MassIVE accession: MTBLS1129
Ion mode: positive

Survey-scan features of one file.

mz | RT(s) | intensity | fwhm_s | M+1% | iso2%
577.519 | 248 | 4.1e4 | 1 | - | -
870.040 | 248 | 3.9e4 | 2 | - | -
694.203 | 248 | 3.5e4 | 2 | - | -
585.686 | 248 | 3.5e4 | 2 | - | -
693.804 | 248 | 3.4e4 | 2 | - | -
584.837 | 248 | 3.1e4 | 2 | 76 | -
855.524 | 248 | 2.5e4 | 5 | - | -
494.301 | 248 | 2.3e4 | 3 | - | -
516.312 | 248 | 2.2e4 | 3 | - | -
591.190 | 248 | 6.5e4 | 2 | 155 | -
591.046 | 248 | 6.5e4 | 2 | - | -
882.785 | 248 | 6.0e4 | 2 | - | -
598.347 | 248 | 6.0e4 | 2 | - | -
882.540 | 248 | 6.0e4 | 2 | - | -
871.524 | 248 | 5.8e4 | 2 | 62 | -
592.194 | 248 | 5.2e4 | 2 | 88 | -
705.235 | 248 | 4.7e4 | 1 | - | -
265.163 | 248 | 4.5e4 | 6 | - | -
599.348 | 248 | 4.0e4 | 2 | - | -
702.612 | 248 | 3.8e4 | 1 | - | -
723.446 | 248 | 3.6e4 | 4 | - | -
881.047 | 248 | 3.5e4 | 2 | - | -
597.847 | 248 | 3.4e4 | 2 | - | -
703.008 | 248 | 3.2e4 | 1 | - | -
589.340 | 248 | 3.0e4 | 2 | - | -
703.811 | 248 | 2.9e4 | 1 | - | -
811.493 | 248 | 2.8e4 | 5 | - | -
585.837 | 248 | 2.8e4 | 1 | - | -
706.010 | 248 | 2.6e4 | 1 | - | -
603.364 | 249 | 6.6e4 | 2 | - | -
708.444 | 249 | 6.6e4 | 2 | - | -
717.852 | 249 | 6.5e4 | 2 | - | -
892.561 | 249 | 6.3e4 | 1 | - | -
709.054 | 249 | 6.1e4 | 2 | - | -
605.203 | 249 | 6.0e4 | 2 | - | -
718.847 | 249 | 5.9e4 | 2 | - | -
595.699 | 249 | 5.6e4 | 2 | - | -
603.530 | 249 | 5.2e4 | 2 | - | -
604.710 | 249 | 5.2e4 | 2 | - | -
717.250 | 249 | 4.9e4 | 1 | - | -
221.138 | 249 | 4.8e4 | 5 | - | -
604.349 | 249 | 4.7e4 | 2 | 73 | -
711.032 | 249 | 4.1e4 | 2 | - | -
597.698 | 249 | 4.0e4 | 2 | - | -
177.112 | 249 | 4.0e4 | 8 | - | -
893.289 | 249 | 3.9e4 | 2 | 137 | -
714.043 | 249 | 3.9e4 | 2 | - | -
711.415 | 249 | 3.8e4 | 2 | - | -
600.050 | 249 | 3.8e4 | 2 | - | -
589.545 | 249 | 3.1e4 | 2 | - | -
503.303 | 249 | 3.0e4 | 5 | - | -
600.345 | 249 | 2.9e4 | 1 | - | -
727.650 | 249 | 6.2e4 | 2 | - | -
892.304 | 249 | 6.1e4 | 2 | 69 | -
893.540 | 249 | 5.9e4 | 2 | - | -
610.855 | 249 | 5.6e4 | 2 | - | -
726.057 | 249 | 5.0e4 | 2 | - | -
904.548 | 249 | 4.7e4 | 1 | 78 | -
728.643 | 249 | 4.4e4 | 1 | - | -
728.048 | 249 | 4.4e4 | 2 | - | -
620.360 | 249 | 4.2e4 | 2 | - | -
719.837 | 249 | 3.5e4 | 2 | - | -
718.051 | 249 | 3.0e4 | 1 | - | -
720.619 | 249 | 3.0e4 | 1 | - | -
309.190 | 249 | 2.9e4 | 7 | - | -
612.353 | 249 | 2.7e4 | 2 | - | -
519.597 | 249 | 2.6e4 | 1 | - | -
735.466 | 249 | 6.1e4 | 1 | - | -
737.247 | 249 | 6.0e4 | 2 | - | -
726.658 | 249 | 6.0e4 | 2 | - | -
607.205 | 249 | 5.8e4 | 2 | - | -
914.566 | 249 | 5.5e4 | 2 | - | -
903.313 | 249 | 5.4e4 | 3 | 79 | -
613.062 | 249 | 5.3e4 | 2 | - | -
903.565 | 249 | 5.3e4 | 2 | - | -
734.859 | 249 | 4.8e4 | 2 | - | -
604.198 | 249 | 4.4e4 | 2 | - | -
915.804 | 249 | 4.4e4 | 2 | - | -
243.152 | 249 | 4.2e4 | 4 | - | -
915.553 | 249 | 4.2e4 | 2 | - | -
614.355 | 249 | 4.1e4 | 2 | 75 | -
538.325 | 249 | 3.5e4 | 6 | - | -
133.085 | 249 | 3.3e4 | 7 | - | -
627.864 | 249 | 3.3e4 | 1 | - | -
729.425 | 249 | 3.2e4 | 1 | - | -
714.441 | 249 | 3.1e4 | 2 | - | -
729.229 | 249 | 3.1e4 | 1 | - | -
621.358 | 249 | 2.9e4 | 2 | - | -
199.125 | 249 | 2.9e4 | 7 | - | -
745.260 | 250 | 5.7e4 | 2 | - | -
914.314 | 250 | 5.6e4 | 2 | 64 | -
618.042 | 250 | 5.2e4 | 2 | - | -
634.890 | 250 | 4.8e4 | 3 | 117 | -
925.583 | 250 | 4.3e4 | 2 | - | -
614.561 | 250 | 4.1e4 | 2 | - | -
538.609 | 250 | 4.1e4 | 2 | - | -
926.561 | 250 | 4.0e4 | 2 | - | -
534.763 | 250 | 3.9e4 | 2 | - | -
743.667 | 250 | 3.9e4 | 2 | - | -
617.854 | 250 | 3.8e4 | 2 | 90 | -
745.457 | 250 | 3.4e4 | 2 | - | -
544.475 | 250 | 3.4e4 | 2 | - | -
740.454 | 250 | 3.3e4 | 2 | - | -
538.461 | 250 | 3.2e4 | 2 | - | -
532.324 | 250 | 3.2e4 | 1 | - | -
635.872 | 250 | 3.0e4 | 1 | - | -
628.863 | 250 | 2.5e4 | 1 | - | -
630.075 | 250 | 5.8e4 | 2 | - | -
634.725 | 250 | 5.6e4 | 3 | - | -
544.190 | 250 | 5.1e4 | 2 | - | -
620.881 | 250 | 5.0e4 | 2 | 90 | -
543.481 | 250 | 4.9e4 | 2 | - | -
537.903 | 250 | 4.6e4 | 2 | - | -
936.579 | 250 | 4.5e4 | 2 | - | -
619.207 | 250 | 4.5e4 | 2 | 58 | -
936.328 | 250 | 4.4e4 | 2 | 81 | -
752.466 | 250 | 4.1e4 | 2 | - | -
925.318 | 250 | 4.1e4 | 2 | 85 | -
636.370 | 250 | 3.9e4 | 2 | - | -
937.818 | 250 | 3.9e4 | 2 | - | -
637.403 | 250 | 3.8e4 | 2 | - | -
937.571 | 250 | 3.8e4 | 1 | - | -
551.190 | 250 | 3.7e4 | 2 | - | -
626.361 | 250 | 3.6e4 | 2 | - | -
635.211 | 250 | 3.5e4 | 1 | - | -
531.763 | 250 | 3.2e4 | 2 | - | -
767.468 | 250 | 3.0e4 | 8 | - | -
541.195 | 250 | 2.9e4 | 2 | - | -
746.840 | 250 | 2.8e4 | 1 | - | -
758.466 | 250 | 2.4e4 | 2 | - | -
761.475 | 250 | 6.5e4 | 2 | - | -
761.682 | 250 | 6.2e4 | 2 | - | -
635.726 | 250 | 6.1e4 | 2 | - | -
549.922 | 250 | 5.9e4 | 2 | - | -
549.625 | 250 | 5.2e4 | 2 | - | -
754.859 | 250 | 5.1e4 | 2 | - | -
754.655 | 250 | 5.0e4 | 2 | - | -
635.077 | 250 | 4.7e4 | 1 | - | -
629.214 | 250 | 4.4e4 | 2 | - | -
761.877 | 250 | 4.2e4 | 2 | - | -
762.868 | 250 | 4.2e4 | 2 | - | -
550.777 | 250 | 3.9e4 | 2 | - | -
636.574 | 250 | 3.7e4 | 2 | - | -
948.823 | 250 | 3.7e4 | 2 | - | -
628.054 | 250 | 3.5e4 | 2 | 118 | -
547.480 | 250 | 3.5e4 | 2 | - | -
545.048 | 250 | 3.3e4 | 1 | - | -
549.076 | 250 | 2.7e4 | 1 | - | -
639.872 | 250 | 2.7e4 | 1 | - | -
549.222 | 250 | 2.5e4 | 1 | - | -
543.340 | 250 | 2.5e4 | 2 | - | -
549.779 | 251 | 5.9e4 | 2 | - | -
550.626 | 251 | 5.4e4 | 2 | - | -
635.555 | 251 | 5.4e4 | 2 | - | -
771.472 | 251 | 5.3e4 | 2 | 62 | -
644.736 | 251 | 4.9e4 | 2 | 124 | -
553.774 | 251 | 4.9e4 | 2 | - | -
556.206 | 251 | 4.8e4 | 2 | - | -
770.286 | 251 | 4.8e4 | 2 | - | -
649.731 | 251 | 4.5e4 | 1 | - | -
648.378 | 251 | 4.4e4 | 2 | - | -
762.273 | 251 | 4.4e4 | 2 | - | -
647.378 | 251 | 3.9e4 | 2 | - | -
641.227 | 251 | 3.8e4 | 2 | - | -
763.462 | 251 | 3.8e4 | 2 | - | -
650.380 | 251 | 3.6e4 | 2 | - | -
636.719 | 251 | 2.5e4 | 1 | - | -
653.408 | 251 | 6.4e4 | 2 | 116 | -
563.063 | 251 | 6.2e4 | 3 | - | -
652.587 | 251 | 5.9e4 | 2 | - | -
652.908 | 251 | 5.9e4 | 2 | 186 | -
653.734 | 251 | 5.9e4 | 2 | 103 | -
771.275 | 251 | 5.9e4 | 2 | - | -
563.207 | 251 | 5.8e4 | 2 | - | -
780.078 | 251 | 5.6e4 | 2 | - | -
556.911 | 251 | 5.6e4 | 2 | - | -
562.497 | 251 | 5.5e4 | 2 | - | -
654.728 | 251 | 5.4e4 | 2 | - | -
652.083 | 251 | 5.0e4 | 2 | 131 | -
770.478 | 251 | 4.8e4 | 2 | - | -
562.636 | 251 | 4.7e4 | 3 | - | -
562.929 | 251 | 4.6e4 | 1 | - | -
647.227 | 251 | 4.5e4 | 2 | 77 | -
779.288 | 251 | 4.5e4 | 2 | - | -
557.057 | 251 | 4.5e4 | 2 | - | -
561.790 | 251 | 4.4e4 | 2 | - | -
555.927 | 251 | 4.3e4 | 2 | - | -
652.741 | 251 | 4.3e4 | 2 | - | -
657.738 | 251 | 4.2e4 | 2 | - | -
656.909 | 251 | 4.0e4 | 2 | - | -
643.719 | 251 | 3.9e4 | 2 | - | -
656.738 | 251 | 3.8e4 | 2 | - | -
649.582 | 251 | 3.8e4 | 2 | - | -
569.206 | 251 | 3.7e4 | 2 | - | -
563.343 | 251 | 3.6e4 | 2 | - | -
566.781 | 251 | 3.4e4 | 2 | - | -
771.673 | 251 | 3.4e4 | 2 | - | -
969.352 | 251 | 3.2e4 | 2 | - | -
958.342 | 251 | 3.2e4 | 2 | 89 | -
561.935 | 251 | 3.1e4 | 1 | - | -
